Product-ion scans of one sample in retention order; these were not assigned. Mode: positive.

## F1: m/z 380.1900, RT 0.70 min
top [60-100%]: 217.1184
high [25-60%]: 136.0757
mid [5-25%]: 110.0713 156.0769 199.1078 233.1285 261.1231 380.1847
low [0-5%]: 86.0966 98.0600 116.0706 119.0492 120.0655 130.0502 132.1016 147.0441 170.0924 272.1490 279.1345 293.1123 344.1342 362.1790

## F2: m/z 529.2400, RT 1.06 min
top [60-100%]: 188.0707
high [25-60%]: 205.0974
mid [5-25%]: 146.0601
low [0-5%]: 86.0964 116.0707 118.0652 132.0808 144.0805 159.0921 229.0973 229.1540 230.1576 300.1904 301.1943 367.1953 409.2065

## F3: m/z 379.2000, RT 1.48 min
top [60-100%]: 295.1646 379.1955
high [25-60%]: 164.1071 282.1421 343.1868
mid [5-25%]: 86.0965 123.0529 138.0532 151.0479 158.9966 169.0584 182.0812 196.1333 212.1283 217.1547 230.1028 230.1386 236.1367 264.1319 325.1760 361.1956
low [0-5%]: 81.0337 98.9754 104.0707 152.0315 177.0069 194.1172 235.1443

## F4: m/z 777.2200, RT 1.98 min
top [60-100%]: 166.0499 194.0448 224.0554
high [25-60%]: 196.0603 212.0553
mid [5-25%]: 110.0600 123.0440 137.0471 153.0543 181.0368 242.0658
low [0-5%]: 85.0284 95.0491 122.0600 125.0596 138.0548 151.0263 164.0343 168.0656 179.0575 195.0526 225.0630 447.3471

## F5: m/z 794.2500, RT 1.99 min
top [60-100%]: 196.0603 224.0554
high [25-60%]: 242.0658
mid [5-25%]: 166.0498 181.0368 194.0448 212.0553
low [0-5%]: 123.0439 137.0471 153.0543 164.0341 168.0654 179.0574 225.0630 447.3464

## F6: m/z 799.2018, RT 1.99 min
top [60-100%]: 185.0421 426.1007
high [25-60%]: 231.0475
mid [5-25%]: 191.0553 203.0526 237.1234 396.0898
low [0-5%]: 95.0104 96.0181 97.0260 136.0757 141.0522 157.0468 169.0473 190.0477 217.0346 218.0431 246.0372 265.1178 409.0980

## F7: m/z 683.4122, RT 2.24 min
top [60-100%]: 229.1547 342.2387
high [25-60%]: 183.1493 211.1440
mid [5-25%]: 86.0965 147.0769 169.1335 197.1284 310.2109 683.4129
low [0-5%]: 101.0711 128.1074 130.0499 130.0860 132.1024 162.0549 169.0976 177.0563 200.1377 244.0934 261.1189 279.1338 280.1395 342.2793 357.1781 374.2042 423.2997 467.2475

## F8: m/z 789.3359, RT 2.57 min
top [60-100%]: 147.0441
high [25-60%]: 162.0551 204.1019 789.3333
mid [5-25%]: 119.0492 190.0500 203.1183 274.1909 275.1742 292.2014 414.1791 432.1836 438.2395 643.2993
low [0-5%]: 86.0967 91.0542 109.0284 155.1188 207.0662 208.0608 218.1182 221.1289 263.1383 370.1812 376.2242 396.1604 626.2684 772.3054

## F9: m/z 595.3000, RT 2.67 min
top [60-100%]: 263.1389
mid [5-25%]: 86.0965 221.1286 249.1231 251.1393 269.1499 279.1343 297.1435 511.2540
low [0-5%]: 85.0398 101.0708 102.1068 108.0447 116.0704 120.0811 174.0762 287.1609 315.1539 426.2004 482.0143 541.2670

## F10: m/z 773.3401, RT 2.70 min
top [60-100%]: 147.0441
high [25-60%]: 204.1020 773.3403
mid [5-25%]: 119.0490 146.0601 174.0552 203.1181 274.1917 292.2012 438.2391 627.3101
low [0-5%]: 91.0544 109.0282 112.1122 176.1069 192.0664 218.1181 221.1284 275.1751 610.2744

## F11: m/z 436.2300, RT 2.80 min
top [60-100%]: 228.0868 436.2324
high [25-60%]: 154.0499
mid [5-25%]: 181.0492 182.0529 210.0759
low [0-5%]: 81.0700 86.0966 97.0274 107.0491 120.0806 138.0911 140.9278 147.1149 164.0701 167.0703 168.0734 180.0652 182.0804 188.0794 202.2069 222.0829 233.0801 234.0837 374.0291 376.7246 418.1584 418.2220

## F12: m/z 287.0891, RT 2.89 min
top [60-100%]: 167.0340
high [25-60%]: 287.0888
mid [5-25%]: 147.0442 152.1071 180.1019
low [0-5%]: 269.0957

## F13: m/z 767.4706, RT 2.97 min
top [60-100%]: 177.0547
high [25-60%]: 86.0966
mid [5-25%]: 145.0285 183.1491 203.1027 211.1445 242.1500 298.1757 413.2400 652.4051
low [0-5%]: 116.0706 117.0333 185.0923 197.1283 201.1227 207.0663 226.1186 280.1656 321.0978 327.2386 339.1073 339.2039 355.2343 395.2302 539.3181 565.3728 634.3950 767.4618

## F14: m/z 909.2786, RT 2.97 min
top [60-100%]: 909.2806
high [25-60%]: 571.1799
mid [5-25%]: 177.0551 232.0706 308.9221 667.5076 699.1833 815.9707
low [0-5%]: 137.1703

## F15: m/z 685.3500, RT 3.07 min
top [60-100%]: 263.1386
high [25-60%]: 264.1229 311.1750 341.1868 369.1822
mid [5-25%]: 120.0809 162.0553 164.1069 194.1180 198.0916 205.0476 212.1286 228.1021 230.1392 313.1910 339.1705 359.1967 377.2079 387.1929
low [0-5%]: 140.0683 175.0865 246.1114 282.1344 323.1777 351.1714 405.2034 601.3067 631.3123

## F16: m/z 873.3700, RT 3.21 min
top [60-100%]: 433.1735 463.1842
mid [5-25%]: 147.0440 177.0554 304.3176 600.4025

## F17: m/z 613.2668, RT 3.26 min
top [60-100%]: 147.0441 204.1020
high [25-60%]: 421.2124 613.2664
mid [5-25%]: 218.1177 275.1755
low [0-5%]: 84.0808 99.0918 112.1120 119.0490 178.0490 191.0700 257.1653 258.1487 302.1858 321.1965 421.2686 467.2274

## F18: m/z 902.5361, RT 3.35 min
top [60-100%]: 902.5338
mid [5-25%]: 91.9283 428.9873 447.1877 448.1909 477.2029 478.2014 559.3565 817.3809

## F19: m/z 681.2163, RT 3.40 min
top [60-100%]: 681.2169
high [25-60%]: 205.0469 230.0540 456.1407
mid [5-25%]: 86.0966 177.0545 204.0399 231.0629 303.0850 401.1233 457.1442 663.1927

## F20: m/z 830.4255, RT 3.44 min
top [60-100%]: 147.0441 204.1022 213.1275 812.4115
mid [5-25%]: 119.0490 203.1174 274.1909 275.1749 292.2010 357.1678 438.2387 666.3716
low [0-5%]: 91.0542 107.0491 112.1124 127.0382 129.1387 155.1172 157.1006 172.1434 185.1317 187.1472 218.1190 221.1279 231.1366 375.1783 421.2094 739.7570

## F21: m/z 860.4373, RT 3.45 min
top [60-100%]: 177.0547 204.1021 213.1275
high [25-60%]: 147.0437 292.2014 468.2500 842.4211
mid [5-25%]: 145.0286 203.1188 231.1387 234.1127 274.1917 275.1757 322.2113 357.1690 696.3779
low [0-5%]: 91.9271 127.0394 198.0994 207.0664 221.1282 248.1287 305.1852 375.1779 481.8957 595.0925 730.5954 843.8627

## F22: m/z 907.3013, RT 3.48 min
top [60-100%]: 205.0471
high [25-60%]: 455.1292
mid [5-25%]: 469.1469 907.2960
low [0-5%]: 130.8337 162.0545 177.0547 205.1687 237.0002 330.3076 425.1204 525.4911 665.2090 889.2897

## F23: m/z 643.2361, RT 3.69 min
top [60-100%]: 167.0704 181.0496 191.0704
mid [5-25%]: 86.0965 131.0492 161.0598 173.0597 205.0862 209.0798 213.1269 233.0813 235.0963 263.0916 357.1318 385.1276 417.1540 514.2647 542.2003
low [0-5%]: 135.0437 145.0644 163.0748 165.0549 219.1009 225.0763 240.1071 581.2004

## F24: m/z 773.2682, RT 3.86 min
top [60-100%]: 329.1253
mid [5-25%]: 86.0967 188.0968 190.1539 359.1363 437.1206 456.8709 467.1336 569.0521 572.8532 574.5734 576.2784

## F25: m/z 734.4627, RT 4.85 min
top [60-100%]: 437.1934
high [25-60%]: 318.2997 319.3032
mid [5-25%]: 282.2784 283.2817 300.2890 301.2922 320.3061
low [0-5%]: 177.0546 271.2812 284.2849 302.2950

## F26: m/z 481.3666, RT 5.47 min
top [60-100%]: 86.0965
mid [5-25%]: 348.3263
low [0-5%]: 88.1121 106.0499 132.1019 201.1234 317.2452 318.2489 376.3212 463.3524

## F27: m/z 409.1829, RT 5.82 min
top [60-100%]: 116.0528 172.1154
mid [5-25%]: 204.0876
low [0-5%]: 89.0421 128.1434 297.1680 391.3554

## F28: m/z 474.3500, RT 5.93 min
top [60-100%]: 474.3550
high [25-60%]: 155.0703
mid [5-25%]: 127.0756 169.0499 169.0864 173.0809 183.0650 197.0806 215.0908 362.2305
low [0-5%]: 81.0698 81.9414 91.9250 109.0650 121.1012 123.0806 137.0597 141.0543 141.0903 151.0751 187.0967 201.0756 271.1530 285.2052 327.2166 447.3489 468.0096 470.0588

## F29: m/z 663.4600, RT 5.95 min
top [60-100%]: 495.2660 551.3278 607.3895 663.4683
high [25-60%]: 383.1411 439.2038
mid [5-25%]: 327.0780 345.1624
low [0-5%]: 138.9104 273.0109 289.0995 344.4111 351.2143 360.2537 531.3702

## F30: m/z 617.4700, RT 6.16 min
top [60-100%]: 617.4763
mid [5-25%]: 195.0987 335.2199
low [0-5%]: 100.9011 104.0557 205.8255

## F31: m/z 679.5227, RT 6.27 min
top [60-100%]: 335.1970
high [25-60%]: 279.1327 391.2596 465.3323 679.5157
mid [5-25%]: 195.2150 251.1390 297.1455 301.8689 353.2071 374.3141 398.1041 409.2700 493.4006 521.3925 595.4697

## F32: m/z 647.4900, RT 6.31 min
top [60-100%]: 647.4942
mid [5-25%]: 335.2188 391.2459 423.1725 479.2345 535.2983 591.3599
low [0-5%]: 83.0858 85.1013 91.9269 95.0857 177.0536 261.0179 313.2748 367.1100 539.0114 575.8953

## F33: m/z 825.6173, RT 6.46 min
top [60-100%]: 334.1643 352.1754
high [25-60%]: 288.1583 306.1694
mid [5-25%]: 242.1538 260.1646 261.1487 270.1487 316.1539
low [0-5%]: 117.0698 121.1013 169.1019 214.1603 226.1231 243.1376 244.1689 272.1658 279.1599 298.1433 334.1239 386.0381 464.2946

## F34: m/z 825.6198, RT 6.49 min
top [60-100%]: 334.1644 352.1755
high [25-60%]: 288.1588
mid [5-25%]: 242.1544 243.1376 260.1641 270.1476 298.1432 306.1697 316.1548
low [0-5%]: 91.9256 91.9307 104.0139 215.1426 224.1423 226.1222 233.1517 261.1479 272.1657 290.1745 447.3476 464.3041 541.0239 701.9426 809.5505

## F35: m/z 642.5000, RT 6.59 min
top [60-100%]: 211.0602
mid [5-25%]: 121.0651 137.0598 165.0545 183.0654 193.0494 229.0711
low [0-5%]: 91.9287 147.0439 149.0597 151.0391 175.0386 323.1862 341.1978 447.3449

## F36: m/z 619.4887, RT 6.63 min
top [60-100%]: 335.2194 619.4924
high [25-60%]: 195.0988
mid [5-25%]: 235.1301
low [0-5%]: 91.9266 133.9564 227.0572 334.2333 335.2594 357.3040

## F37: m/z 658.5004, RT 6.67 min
top [60-100%]: 658.5014
mid [5-25%]: 227.0919 434.2503 546.3760
low [0-5%]: 89.0595 135.0805 153.0913 192.8809 225.0757 297.2041 322.1266 526.2265

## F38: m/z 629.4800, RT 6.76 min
top [60-100%]: 629.4741
high [25-60%]: 317.2087
mid [5-25%]: 373.2349
low [0-5%]: 122.0216 276.1987

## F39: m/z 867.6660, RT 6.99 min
top [60-100%]: 362.1602 380.1703
high [25-60%]: 316.1540
mid [5-25%]: 188.2361 242.1540 244.1703 270.1487 272.1647 288.1581 290.1743 298.1449 334.1630 344.1484 352.2716 436.2330 765.8157
low [0-5%]: 187.1101 210.8039

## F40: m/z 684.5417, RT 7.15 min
top [60-100%]: 149.0597 239.0549
high [25-60%]: 221.0446
mid [5-25%]: 177.0549 193.0495 195.0653 257.0652 295.1168 313.1276
low [0-5%]: 91.9260 110.0031 115.0395 125.0240 165.0546 179.0341 211.0603 369.1914 425.2520 447.3442 477.2110 616.4963

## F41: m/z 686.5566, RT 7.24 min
top [60-100%]: 241.0707
high [25-60%]: 151.0753 169.0493 195.0650
mid [5-25%]: 123.0806 141.0546 169.0863 197.0806 223.0605 259.0807 297.1317 315.1433
low [0-5%]: 82.9906 97.9507 133.9675 155.0698 167.0705 179.0700 221.0450 254.2994 443.6855 447.3461 512.0438

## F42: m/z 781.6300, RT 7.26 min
top [60-100%]: 246.1487 336.1438
high [25-60%]: 244.1333 290.1385
mid [5-25%]: 144.8692 159.1294 169.0495 182.8584 218.1196 218.1542 249.0977 274.1420 292.1539 308.1488 318.1338 351.7654 392.2065 446.4941

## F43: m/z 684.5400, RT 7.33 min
top [60-100%]: 239.0549
high [25-60%]: 149.0597
mid [5-25%]: 177.0551 195.0657 221.0457 295.1174
low [0-5%]: 115.0388 115.8662 125.0236 143.9054 173.8508 193.0501 277.9631 353.7832 374.8784 425.2519 672.3226

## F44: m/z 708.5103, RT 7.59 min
top [60-100%]: 495.2656
high [25-60%]: 383.1406 439.2031 551.3281 607.3911 663.4539
mid [5-25%]: 327.0771
low [0-5%]: 497.2740 640.4981

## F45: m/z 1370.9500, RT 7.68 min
top [60-100%]: 495.2668 607.3919 663.4539
high [25-60%]: 439.2036 551.3284
mid [5-25%]: 383.1402 708.5085
low [0-5%]: 80.0602 91.9277 122.9621 134.0137 312.9492 331.0213 497.6580 607.3024 608.3948 1154.8190 1233.1823

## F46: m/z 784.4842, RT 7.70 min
top [60-100%]: 784.4861
high [25-60%]: 167.9797 184.0733
mid [5-25%]: 124.9375 185.9902 325.2112 439.2217 461.2039 504.2464
low [0-5%]: 86.0965 90.9766 124.9993 142.9479 146.9817 176.9923 226.0211 439.1599 482.2601 741.4439

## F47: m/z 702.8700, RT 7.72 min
top [60-100%]: 226.9516
high [25-60%]: 90.9767 158.9642
mid [5-25%]: 294.9380 362.9266 430.9131

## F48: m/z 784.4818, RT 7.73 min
top [60-100%]: 784.4865
high [25-60%]: 167.9799 184.0735
mid [5-25%]: 86.0966 124.9377 185.9904 226.9519 325.2107 439.2221 461.2046 504.2450
low [0-5%]: 90.9768 91.9275 124.9999 158.9641 176.9920 211.0483 540.7648 661.3569

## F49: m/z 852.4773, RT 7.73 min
top [60-100%]: 784.4891
mid [5-25%]: 90.9764 167.9801 176.9933 226.9512 325.2139 402.2383 439.2199 489.9719 492.5899 499.9121 575.5096 617.8832 794.8508 820.6605
low [0-5%]: 281.9978

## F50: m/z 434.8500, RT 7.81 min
top [60-100%]: 90.9767 220.9348
high [25-60%]: 288.9220
low [0-5%]: 78.0041 86.8919 219.0908

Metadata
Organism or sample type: Zea mays
MS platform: Q-Exactive
Study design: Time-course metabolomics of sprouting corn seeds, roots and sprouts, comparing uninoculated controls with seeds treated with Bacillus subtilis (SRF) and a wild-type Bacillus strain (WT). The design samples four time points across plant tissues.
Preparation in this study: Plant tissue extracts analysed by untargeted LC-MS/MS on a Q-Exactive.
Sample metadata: treatment: uninoculated control; time: time point T3; material: seed
Study: Corn Time Laps II
Tags: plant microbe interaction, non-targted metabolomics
